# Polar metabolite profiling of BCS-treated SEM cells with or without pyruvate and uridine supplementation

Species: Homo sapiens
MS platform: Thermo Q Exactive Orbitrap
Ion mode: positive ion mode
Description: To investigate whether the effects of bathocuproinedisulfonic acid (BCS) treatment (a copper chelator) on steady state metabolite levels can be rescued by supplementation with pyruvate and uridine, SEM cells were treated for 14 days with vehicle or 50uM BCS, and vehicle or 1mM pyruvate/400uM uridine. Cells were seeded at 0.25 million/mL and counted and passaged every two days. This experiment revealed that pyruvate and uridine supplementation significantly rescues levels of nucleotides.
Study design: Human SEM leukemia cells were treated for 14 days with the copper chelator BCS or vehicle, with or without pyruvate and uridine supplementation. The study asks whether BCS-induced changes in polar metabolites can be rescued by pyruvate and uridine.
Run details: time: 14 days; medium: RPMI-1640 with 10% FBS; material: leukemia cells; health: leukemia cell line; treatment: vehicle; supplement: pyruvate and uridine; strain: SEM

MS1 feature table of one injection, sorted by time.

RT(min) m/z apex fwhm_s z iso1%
8.23 248.076 7.0e4 26 - -
8.23 264.088 6.2e4 6 - -
8.23 201.087 6.1e4 30 - -
8.23 253.179 5.6e4 144 - -
8.25 173.020 4.4e5 10 - -
8.25 285.012 4.1e5 7 - -
8.25 144.029 4.1e5 13 - -
8.25 204.086 3.8e5 15 - -
8.25 237.107 3.8e5 12 - -
8.25 98.984 3.3e5 10 - -
8.25 253.103 3.0e5 35 - -
8.25 810.126 3.0e5 12 1 29
8.25 270.147 2.9e5 18 - -
8.25 227.102 2.4e5 15 - -
8.25 291.020 2.2e5 10 - -
8.25 194.084 2.1e5 19 - -
8.25 195.061 2.1e5 13 - -
8.25 160.024 2.0e5 15 - -
8.25 197.044 2.0e5 13 - -
8.25 162.039 1.6e5 13 - -
8.25 245.112 1.6e5 13 - -
8.25 178.034 1.5e5 18 - -
8.25 514.053 1.5e5 10 - -
8.25 349.086 1.4e5 22 - -
8.25 332.059 1.3e5 13 - -
8.25 238.082 1.3e5 13 - -
8.25 296.096 1.2e5 21 - -
8.25 164.055 1.1e5 18 - -
8.25 168.069 1.1e5 27 - -
8.25 358.053 1.0e5 10 - -
8.25 255.118 8.7e4 19 - -
8.25 284.196 8.3e4 45 - -
8.25 213.094 8.2e4 13 - -
8.25 192.035 7.8e4 13 - -
8.25 160.060 7.6e4 18 - -
8.25 206.102 7.3e4 16 - -
8.25 446.084 7.0e4 7 - -
8.25 211.096 6.5e4 136 - -
8.25 156.984 6.4e4 19 - -
8.25 329.046 6.1e4 10 - -
8.25 366.974 5.9e4 6 - -
8.28 132.065 5.4e5 15 - -
8.28 205.068 5.2e5 13 - -
8.28 84.044 4.7e5 19 - -
8.28 242.086 3.3e5 10 - -
8.28 340.985 3.1e5 10 - -
8.28 230.005 3.0e5 18 - -
8.28 167.033 2.7e5 21 - -
8.28 235.092 2.5e5 12 - -
8.28 186.039 2.4e5 16 - -
8.28 111.007 2.4e5 12 - -
8.28 189.039 2.4e5 12 - -
8.28 360.966 2.2e5 9 - -
8.28 194.117 2.2e5 192 - -
8.28 307.065 2.1e5 12 - -
8.28 305.000 2.0e5 12 - -
8.28 258.044 1.9e5 6 - -
8.28 146.165 1.8e5 48 - -
8.28 383.091 1.6e5 13 - -
8.28 207.060 1.2e5 22 - -
8.28 191.979 1.2e5 16 - -
8.28 297.068 1.1e5 10 - -
8.28 261.060 1.0e5 9 - -
8.28 250.999 9.9e4 210 - -
8.28 393.289 9.8e4 200 - -
8.28 300.993 9.6e4 9 - -
8.28 558.016 9.2e4 9 - -
8.28 289.054 8.3e4 9 - -
8.28 189.050 8.3e4 10 - -
8.28 169.086 8.1e4 48 - -
8.28 249.184 7.2e4 94 - -
8.28 115.039 7.1e4 7 - -
8.28 139.075 7.1e4 22 - -
8.28 154.049 7.0e4 38 - -
8.28 158.165 6.8e4 71 - -
8.28 609.055 6.7e4 7 - -
8.28 255.074 6.6e4 26 - -
8.30 450.045 3.1e5 12 - -
8.30 293.037 2.1e5 12 - -
8.30 344.039 1.9e5 13 - -
8.30 495.061 1.7e5 9 - -
8.30 147.028 1.5e5 6 - -
8.30 660.059 1.4e5 9 - -
8.30 134.018 1.2e5 18 - -
8.30 449.036 1.1e5 15 - -
8.30 322.007 8.6e4 10 - -
8.30 85.028 8.4e4 18 - -
8.30 289.030 8.4e4 10 - -
8.30 79.021 7.9e4 128 - -
8.30 397.042 7.7e4 10 - -
8.30 607.057 7.5e4 9 - -
8.30 96.044 7.0e4 217 - -
8.30 329.118 6.6e4 10 - -
8.30 119.081 6.6e4 38 - -
8.30 384.148 6.4e4 12 - -
8.30 664.453 6.2e4 26 - -
8.30 213.112 5.8e4 16 - -
8.30 254.063 5.7e4 18 - -
8.30 188.091 4.8e4 23 - -
8.33 497.058 5.3e5 9 - -
8.33 250.091 5.1e5 24 1 12
8.33 501.052 4.9e5 9 - -
8.33 393.048 4.5e5 13 - -
8.33 287.043 4.2e5 12 - -
8.33 283.049 4.1e5 13 - -
8.33 391.051 4.0e5 13 - -
8.33 442.057 3.5e5 12 - -
8.33 707.069 3.4e5 12 - -
8.33 128.034 2.7e5 12 - -
8.33 90.055 2.7e5 13 - -
8.33 176.055 2.7e5 10 - -
8.33 181.037 2.6e5 12 - -
8.33 224.076 2.5e5 10 - -
8.33 395.044 2.4e5 12 - -
8.33 721.049 2.3e5 13 - -
8.33 503.049 2.3e5 10 - -
8.33 389.054 2.1e5 10 - -
8.33 250.987 2.1e5 98 - -
8.33 162.076 2.1e5 23 - -
8.33 245.065 2.0e5 13 - -
8.33 289.040 1.7e5 9 - -
8.33 129.018 1.7e5 10 - -
8.33 294.081 1.6e5 21 - -
8.33 212.084 1.5e5 13 - -
8.33 168.011 1.3e5 15 - -
8.33 79.228 1.3e5 10 - -
8.33 658.062 1.3e5 9 - -
8.33 552.057 1.2e5 9 - -
8.33 140.034 1.2e5 9 - -
8.33 251.987 1.2e5 19 - -
8.33 662.056 1.2e5 10 - -
8.33 79.007 1.2e5 10 - -
8.33 605.060 1.2e5 10 - -
8.33 406.129 1.1e5 15 - -
8.33 130.061 1.1e5 18 - -
8.33 239.065 1.1e5 19 - -
8.33 230.045 1.0e5 10 - -
8.33 79.450 1.0e5 10 - -
8.33 200.037 1.0e5 18 - -
8.33 240.142 1.0e5 16 - -
8.33 322.075 8.8e4 29 - -
8.33 270.117 7.9e4 27 - -
8.33 268.102 7.3e4 26 - -
8.33 603.063 7.3e4 6 - -
8.33 151.111 7.2e4 14 - -
8.33 100.039 7.1e4 7 - -
8.33 656.065 7.1e4 9 - -
8.33 596.103 6.6e4 7 - -
8.33 401.101 6.4e4 6 - -
8.33 252.996 6.3e4 36 - -
8.33 313.174 6.2e4 12 - -
8.33 154.086 6.2e4 20 - -
8.33 227.183 6.1e4 91 - -
8.33 143.045 6.1e4 23 - -
8.33 299.111 5.2e4 66 - -
8.35 241.059 4.8e5 16 - -
8.35 293.097 4.5e5 13 1 12
8.35 236.013 4.3e5 21 - -
8.35 166.071 4.1e5 24 - -
8.35 233.076 4.0e5 39 - -
8.35 248.016 3.0e5 13 - -
8.35 247.042 2.9e5 15 - -
8.35 259.092 2.7e5 13 - -
8.35 193.047 2.3e5 13 - -
8.35 399.086 2.1e5 16 - -
8.35 243.054 2.0e5 16 - -
8.35 244.081 1.9e5 10 - -
8.35 276.070 1.8e5 21 - -
8.35 215.066 1.7e5 19 - -
8.35 233.026 1.7e5 12 - -
8.35 157.013 1.5e5 10 - -
8.35 362.064 1.5e5 11 - -
8.35 182.027 1.4e5 60 - -
8.35 212.086 1.3e5 12 - -
8.35 212.105 1.3e5 10 - -
8.35 202.071 1.2e5 15 - -
8.35 240.071 1.2e5 12 - -
8.35 278.086 1.2e5 60 - -
8.35 327.077 1.1e5 32 - -
8.35 359.011 1.0e5 10 - -
8.35 220.081 9.8e4 19 - -
8.35 137.071 9.7e4 22 - -
8.35 403.135 8.6e4 19 - -
8.35 305.057 7.6e4 9 - -
8.35 304.247 7.1e4 39 - -
8.35 265.102 6.9e4 14 - -
8.35 275.106 6.2e4 7 - -
8.35 203.053 5.4e4 21 - -
8.38 134.081 2.3e5 12 - -
8.38 166.090 2.1e5 23 - -
8.38 301.076 1.2e5 15 - -
8.38 147.076 1.1e5 30 - -
8.38 414.043 1.0e5 7 - -
8.38 353.053 9.4e4 8 - -
8.38 421.320 7.3e4 9 - -
8.38 184.038 7.0e4 29 - -
8.38 432.053 6.1e4 14 - -
8.38 141.091 5.3e4 35 - -
8.38 263.086 5.2e4 11 - -
8.40 319.075 5.1e5 9 1 18
8.40 246.000 2.9e5 26 - -
8.40 410.071 1.8e5 12 - -
8.40 196.073 1.8e5 27 - -
8.40 114.055 1.1e5 17 - -
8.40 405.060 9.3e4 14 - -
8.40 174.087 8.9e4 11 - -
8.40 236.149 8.7e4 15 - -
8.40 432.100 8.5e4 24 - -
8.40 321.091 8.2e4 32 - -
8.40 175.071 7.7e4 11 - -
8.40 319.123 6.7e4 11 - -
8.40 122.084 5.6e4 14 - -
8.40 196.060 4.9e4 8 - -
8.40 409.074 4.8e4 6 - -
8.43 258.109 4.9e5 14 - -
8.43 192.086 2.6e5 12 - -
8.43 302.097 2.2e5 14 - -
8.43 146.081 1.0e5 18 - -
8.43 158.117 5.7e4 29 - -
8.43 233.112 4.5e4 9 - -
8.45 322.105 1.3e5 12 - -
8.45 472.237 7.2e4 14 - -
8.45 274.273 4.4e4 21 - -
8.48 314.083 2.2e5 11 - -
8.48 666.128 6.7e4 8 - -
8.48 164.143 4.6e4 26 - -
8.48 136.105 3.6e4 20 - -
8.50 247.139 3.2e5 14 - -
8.50 347.057 5.7e4 21 - -
8.50 275.134 5.6e4 15 - -
8.50 330.057 3.9e4 8 - -
8.53 123.988 2.0e5 14 - -
8.53 291.068 7.1e4 14 - -
8.53 307.025 5.1e4 12 - -
8.53 176.139 4.1e4 11 - -
8.55 219.097 2.8e5 14 - -
8.55 185.963 1.7e5 15 - -
8.55 187.107 9.8e4 11 - -
8.55 143.995 6.4e4 11 - -
8.55 346.122 6.0e4 12 - -
8.55 184.108 5.9e4 17 - -
8.55 189.123 4.2e4 20 - -
8.58 167.081 1.9e5 14 - -
8.58 191.102 1.4e5 9 - -
8.58 205.118 1.3e5 11 - -
8.58 311.107 1.2e5 14 - -
8.58 292.102 9.6e4 18 - -
8.58 431.381 5.2e4 21 - -
8.58 120.060 4.7e4 6 - -
8.60 185.055 1.8e5 12 - -
8.60 332.093 1.6e5 12 - -
8.60 274.091 1.3e5 21 - -
8.60 319.062 8.8e4 26 - -
8.60 164.067 8.3e4 27 - -
8.60 120.070 7.0e4 9 - -
8.60 537.165 5.0e4 24 - -
8.60 179.127 4.2e4 15 - -
8.60 538.162 3.8e4 15 - -
8.63 225.048 1.5e5 11 - -
8.63 123.040 1.5e5 30 - -
8.63 581.006 6.9e4 9 - -
8.63 167.045 5.2e4 9 - -
8.63 252.143 4.6e4 26 - -
8.63 293.084 4.1e4 12 - -
8.63 94.065 3.9e4 9 - -
8.63 87.044 3.9e4 23 - -
8.63 161.092 3.7e4 9 - -
8.63 89.079 3.6e4 14 - -
8.66 124.072 1.8e5 12 - -
8.66 212.164 5.2e4 30 - -
8.66 358.195 4.9e4 8 - -
8.68 132.059 2.9e5 15 - -
8.68 310.112 2.2e5 12 - -
8.68 196.064 1.8e5 11 - -
8.68 401.212 1.1e5 20 - -
8.68 328.112 7.7e4 13 - -
8.68 255.008 7.4e4 26 - -
8.68 293.010 7.1e4 9 - -
8.68 200.128 5.3e4 27 - -
8.68 308.068 5.2e4 29 - -
8.68 141.065 4.8e4 20 - -
8.68 179.037 4.6e4 6 - -
8.68 199.096 4.3e4 11 - -
8.68 162.112 4.2e4 14 - -
8.68 685.195 4.1e4 18 - -
8.68 832.233 3.7e4 9 - -
8.71 203.102 2.5e5 15 - -
8.71 211.018 8.5e4 13 - -
8.71 372.115 8.2e4 12 - -
8.71 228.232 7.8e4 32 - -
8.71 339.101 6.0e4 9 - -
8.71 198.185 4.8e4 23 - -
8.71 186.112 4.6e4 12 - -
8.71 368.262 4.6e4 21 - -
8.71 267.195 4.5e4 12 - -
8.71 174.112 4.2e4 24 - -
8.71 127.080 3.9e4 9 - -
8.73 88.112 4.3e5 17 - -
8.73 322.123 9.4e4 12 - -
8.73 162.997 6.1e4 21 - -
8.73 187.069 5.0e4 20 - -
8.73 306.098 5.0e4 9 - -
8.73 223.063 5.0e4 26 - -
8.73 234.982 4.8e4 17 - -
8.73 197.117 4.8e4 20 - -
8.73 227.200 4.2e4 12 - -
8.76 128.143 3.7e5 87 1 12
8.76 176.091 2.7e5 10 - -
8.76 371.040 2.2e5 13 - -
8.76 366.130 7.2e4 9 - -
8.76 104.110 6.1e4 12 - -
8.76 221.138 5.8e4 44 - -
8.76 370.195 5.7e4 10 - -
8.76 202.107 4.6e4 18 - -
8.76 317.180 4.6e4 9 - -
8.76 312.114 4.4e4 23 - -
8.76 139.988 4.1e4 17 - -
8.78 133.062 3.8e5 16 - -
8.78 358.070 1.7e5 13 - -
8.78 375.196 1.3e5 10 - -
8.78 177.159 1.2e5 69 - -
8.78 115.123 9.6e4 22 - -
8.78 157.073 9.1e4 22 - -
8.78 210.042 8.5e4 10 - -
8.78 193.158 5.9e4 23 - -
8.78 115.050 5.2e4 30 - -
8.78 247.226 4.9e4 26 - -
8.78 142.122 4.8e4 26 - -
8.78 134.117 4.3e4 7 - -
8.81 290.134 1.7e5 10 - -
8.81 343.151 1.5e5 15 - -
8.81 332.146 1.0e5 15 - -
8.81 181.122 9.3e4 15 - -
8.81 114.066 9.1e4 10 - -
8.81 121.086 9.0e4 7 - -
8.81 147.091 7.8e4 18 - -
8.81 178.159 7.6e4 29 - -
8.81 214.180 7.4e4 41 - -
8.81 123.080 7.2e4 98 - -
8.81 252.188 6.7e4 23 - -
8.81 185.117 6.6e4 27 - -
8.81 252.049 6.4e4 26 - -
8.81 665.161 6.0e4 6 - -
8.81 127.074 5.2e4 7 - -
8.81 211.132 4.8e4 16 - -
8.81 97.076 4.8e4 17 - -
8.81 326.252 3.9e4 26 - -
8.81 457.302 3.9e4 9 - -
8.81 175.148 3.7e4 17 - -
8.83 284.105 2.2e5 7 - -
8.83 362.082 2.1e5 7 - -
8.83 135.095 2.1e5 10 - -
8.83 133.073 1.9e5 10 - -
8.83 98.984 1.6e5 7 - -
8.83 136.112 1.3e5 108 - -
8.83 120.044 1.1e5 7 - -
8.83 95.101 9.7e4 18 - -
8.83 363.170 7.8e4 38 - -
8.83 172.096 7.7e4 33 - -
8.83 421.320 4.9e4 13 - -
8.83 760.210 4.4e4 20 - -
8.83 71.085 4.1e4 27 - -
8.85 175.072 4.9e5 9 - -
8.85 294.108 3.3e5 9 - -
8.85 296.064 1.2e5 7 - -
8.85 86.096 1.1e5 6 - -
8.85 250.111 9.8e4 27 - -
8.85 229.118 9.7e4 10 - -
8.85 176.080 9.3e4 7 - -
8.85 139.018 9.2e4 40 - -
8.85 309.128 7.7e4 10 - -
8.85 184.180 7.6e4 30 - -
8.85 116.107 6.9e4 42 - -
8.85 647.453 6.6e4 39 - -
8.85 380.165 6.4e4 29 - -
8.85 203.175 6.4e4 32 - -
8.85 611.178 5.8e4 35 - -
8.85 212.212 4.6e4 12 - -
8.88 251.123 2.6e5 15 - -
8.88 132.072 2.0e5 7 - -
8.88 272.137 8.3e4 27 - -
8.88 110.289 5.9e4 7 - -
8.88 253.179 5.7e4 29 - -
8.88 233.174 5.6e4 32 - -
8.90 110.071 5.2e5 27 - -
8.90 259.107 4.2e5 10 - -
8.90 164.091 3.4e5 22 - -
8.90 297.091 2.8e5 4 - -
8.90 441.129 2.3e5 10 - -
8.90 71.073 1.3e5 10 - -
8.90 410.071 1.0e5 15 - -
8.90 141.138 7.5e4 26 - -
8.90 107.070 5.9e4 33 - -
8.90 295.056 5.2e4 30 - -
8.93 184.073 5.1e5 13 - -
8.93 173.055 4.6e5 10 - -
8.93 204.043 4.6e5 37 - -
8.93 214.032 3.7e5 7 - -
8.93 143.056 2.9e5 7 - -
8.93 297.056 2.8e5 7 - -
